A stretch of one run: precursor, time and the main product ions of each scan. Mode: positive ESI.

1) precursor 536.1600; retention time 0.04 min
299.0620 100
415.0369 53
281.0514 52
149.0450 41
359.0289 16
344.9765 15
167.0556 14
221.0843 10
223.0636 9
503.1080 7
239.0949 7
341.0175 7

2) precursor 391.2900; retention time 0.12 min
149.0233 100
307.1844 10
167.0347 9
306.1813 3

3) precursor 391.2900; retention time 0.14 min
149.0974 100
279.2193 85
113.1027 38
373.3781 19
261.1969 19
167.0646 17
71.1000 15
331.0276 5
332.1685 5
307.3372 5
346.1151 4
308.3544 3

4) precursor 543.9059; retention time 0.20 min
526.7910 100
525.9137 60
499.4081 59
484.1435 46
480.5204 38
509.4162 34
481.5619 30
463.4706 29
383.3235 28
500.5457 23
527.6346 21
400.0171 21
507.2330 21
484.9931 21
487.5140 19
501.4410 16
441.8030 16
486.1042 15
224.1865 14
412.2126 14
498.8050 13
488.5358 12
403.8490 12
503.2214 11
273.2554 10
497.7920 10
454.9295 8
518.0412 8

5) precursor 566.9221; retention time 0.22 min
526.0256 100
549.6880 56
548.4308 28
521.8505 22
504.8469 19
556.0654 19
508.5044 15
544.0878 15
503.4613 15
549.0436 14
550.6272 13
507.2751 12
511.5571 11
522.5314 10
464.7492 7
469.2074 7
485.4016 6
439.0745 6
162.9831 5
527.1188 5
443.1785 5
407.3011 5
520.5582 5
436.3124 5
478.0862 5
486.3777 5
457.2754 5
437.3825 5

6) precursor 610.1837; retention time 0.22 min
355.0698 100
285.0097 31
221.0842 26
299.0618 23
239.0947 16
149.0448 15
281.0514 11
415.0364 11
400.9845 11
418.9952 8
167.0554 7
344.9761 5

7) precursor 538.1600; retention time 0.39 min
301.0590 100
149.0448 98
299.0617 81
283.0481 52
281.0515 45
346.9741 44
300.0623 37
167.0555 34
417.0345 26
344.9759 23
151.0414 22
282.0512 20
361.0260 15
150.0435 11
225.0434 11
345.9751 11
223.0644 9
169.0521 9
239.0940 8
221.0836 7
359.0288 6
343.0167 6
227.0385 6
360.0274 5
168.0548 5
416.0382 4
328.9616 4

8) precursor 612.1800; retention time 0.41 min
357.0677 100
355.0699 65
356.0706 35
221.0844 30
149.0450 25
285.0096 23
287.0070 21
299.0623 17
239.0948 17
301.0589 16
402.9821 13
223.0801 12
281.0512 11
167.0555 11
417.0348 10
222.0847 9
286.0104 9
420.9950 8
283.0483 8
300.0618 7
241.0924 7
151.0411 6
346.9780 5
240.0956 5
400.9853 4
416.0404 4
415.0353 3
401.9846 3

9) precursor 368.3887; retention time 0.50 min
350.3670 100
351.3388 34
327.3342 20
308.2370 15
305.2241 14
325.2475 14
310.2401 10
333.3693 7
326.2122 6
307.2750 5
341.2682 5
339.9814 5
261.2969 5
224.1071 4
346.4014 4
226.1504 3
134.1587 3
306.2069 3
254.8229 3

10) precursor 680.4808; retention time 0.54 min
662.7942 100
624.7585 65
662.0547 51
663.9194 50
495.7405 44
637.3127 37
623.7107 33
636.2379 31
621.4120 29
312.2319 20
577.3898 19
515.0101 18
619.9398 18
620.6648 18
618.9167 15
567.4251 15
583.3544 15
557.6607 15
484.2072 14
671.6939 12
600.8374 11
633.1777 11
496.8151 11
562.3979 10
553.5422 10
627.3484 9
579.0965 9
513.5082 9

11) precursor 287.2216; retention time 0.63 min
177.0675 100
203.1276 13
185.1170 10
97.0050 5
224.9657 5
124.9994 5

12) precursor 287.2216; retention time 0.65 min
245.2817 100
269.3085 33
227.1717 17
177.1561 15
246.2447 5
217.2671 5
225.0618 4

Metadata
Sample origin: Homo sapiens
MS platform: LTQ Orbitrap Velos
Method: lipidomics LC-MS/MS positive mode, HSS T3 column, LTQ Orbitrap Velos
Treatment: mock infection
Material: primary human airway epithelial cells
Time: 24 h
Data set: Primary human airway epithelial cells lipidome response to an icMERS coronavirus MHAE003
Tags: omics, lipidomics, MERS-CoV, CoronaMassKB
